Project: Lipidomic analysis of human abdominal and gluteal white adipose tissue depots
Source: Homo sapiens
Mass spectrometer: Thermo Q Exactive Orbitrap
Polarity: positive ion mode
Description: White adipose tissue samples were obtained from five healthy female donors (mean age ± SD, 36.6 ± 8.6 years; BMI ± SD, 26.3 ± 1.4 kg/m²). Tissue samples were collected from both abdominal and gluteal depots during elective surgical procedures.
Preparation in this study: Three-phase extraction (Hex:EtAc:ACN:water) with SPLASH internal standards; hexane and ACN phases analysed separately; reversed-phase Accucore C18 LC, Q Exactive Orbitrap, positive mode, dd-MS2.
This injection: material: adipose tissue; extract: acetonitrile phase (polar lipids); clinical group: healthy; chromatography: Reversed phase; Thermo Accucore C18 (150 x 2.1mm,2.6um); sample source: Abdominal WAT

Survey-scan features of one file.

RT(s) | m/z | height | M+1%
563 | 766.536 | 3.3e5 | -
563 | 771.573 | 3.0e5 | 30
563 | 1067.504 | 2.6e5 | -
563 | 955.759 | 1.7e5 | -
563 | 740.523 | 1.4e5 | 56
563 | 714.543 | 1.0e5 | -
563 | 719.424 | 7.6e4 | -
563 | 530.442 | 7.0e4 | -
563 | 688.524 | 6.2e4 | -
563 | 255.196 | 6.1e4 | -
565 | 828.552 | 3.2e5 | 53
565 | 640.588 | 3.1e5 | 53
565 | 383.316 | 2.6e5 | -
565 | 714.508 | 1.6e5 | -
565 | 725.522 | 7.1e4 | -
565 | 326.233 | 6.7e4 | -
565 | 328.321 | 6.7e4 | -
565 | 865.769 | 6.5e4 | -
565 | 261.149 | 6.2e4 | -
565 | 296.231 | 5.8e4 | -
565 | 509.326 | 5.2e4 | -
568 | 592.458 | 4.2e5 | -
568 | 433.368 | 3.7e5 | 30
568 | 585.357 | 2.3e5 | -
568 | 415.358 | 2.0e5 | -
568 | 577.520 | 1.5e5 | -
568 | 544.423 | 8.0e4 | -
568 | 371.102 | 8.0e4 | -
568 | 823.759 | 6.2e4 | -
568 | 476.309 | 6.1e4 | -
568 | 370.129 | 6.1e4 | -
568 | 781.983 | 6.0e4 | -
568 | 657.587 | 5.8e4 | -
571 | 784.512 | 4.0e5 | 53
571 | 806.494 | 2.2e5 | 54
571 | 252.189 | 9.1e4 | -
571 | 493.123 | 7.7e4 | -
571 | 251.001 | 6.7e4 | -
571 | 644.494 | 6.6e4 | -
573 | 786.542 | 1.2e5 | -
573 | 716.557 | 1.0e5 | -
573 | 590.599 | 9.0e4 | -
573 | 641.839 | 6.3e4 | -
573 | 376.270 | 5.9e4 | -
576 | 834.526 | 4.0e5 | 47
576 | 856.509 | 2.3e5 | -
576 | 634.877 | 1.3e5 | -
576 | 702.865 | 8.3e4 | -
576 | 410.857 | 7.9e4 | -
576 | 504.390 | 7.6e4 | -
576 | 273.185 | 6.7e4 | -
576 | 651.868 | 6.6e4 | -
579 | 670.458 | 1.3e5 | -
579 | 675.415 | 1.1e5 | -
579 | 445.368 | 1.0e5 | -
579 | 521.658 | 7.5e4 | -
581 | 526.362 | 7.7e4 | -
581 | 341.233 | 7.0e4 | -
581 | 306.243 | 6.9e4 | -
584 | 793.592 | 2.5e5 | -
584 | 752.559 | 2.3e5 | -
584 | 862.625 | 2.1e5 | -
584 | 257.190 | 9.9e4 | -
584 | 268.212 | 9.7e4 | -
584 | 294.241 | 8.6e4 | -
584 | 304.155 | 8.2e4 | -
587 | 889.529 | 4.2e5 | -
587 | 854.489 | 3.4e5 | -
587 | 796.506 | 3.2e5 | -
587 | 782.630 | 2.8e5 | 67
587 | 898.554 | 2.0e5 | -
587 | 929.519 | 1.9e5 | -
587 | 603.535 | 1.7e5 | -
587 | 922.477 | 1.5e5 | -
587 | 950.803 | 1.0e5 | -
587 | 257.100 | 9.6e4 | -
587 | 851.505 | 9.4e4 | -
587 | 601.442 | 8.7e4 | -
587 | 411.173 | 6.3e4 | -
589 | 779.542 | 4.4e5 | 111
589 | 744.495 | 4.2e5 | -
589 | 783.514 | 4.1e5 | -
589 | 861.532 | 3.9e5 | 47
589 | 739.597 | 2.4e5 | 31
589 | 940.527 | 2.0e5 | 56
589 | 828.616 | 2.0e5 | -
589 | 813.497 | 1.8e5 | -
589 | 845.507 | 1.8e5 | -
589 | 755.037 | 1.7e5 | -
589 | 956.760 | 1.4e5 | -
589 | 856.582 | 1.1e5 | -
589 | 362.291 | 9.1e4 | -
589 | 299.222 | 8.9e4 | -
589 | 892.797 | 8.3e4 | -
589 | 314.278 | 7.4e4 | -
592 | 510.489 | 3.8e5 | -
592 | 532.471 | 3.2e5 | -
592 | 906.608 | 3.0e5 | -
595 | 385.347 | 4.4e5 | -
595 | 259.133 | 1.0e5 | -
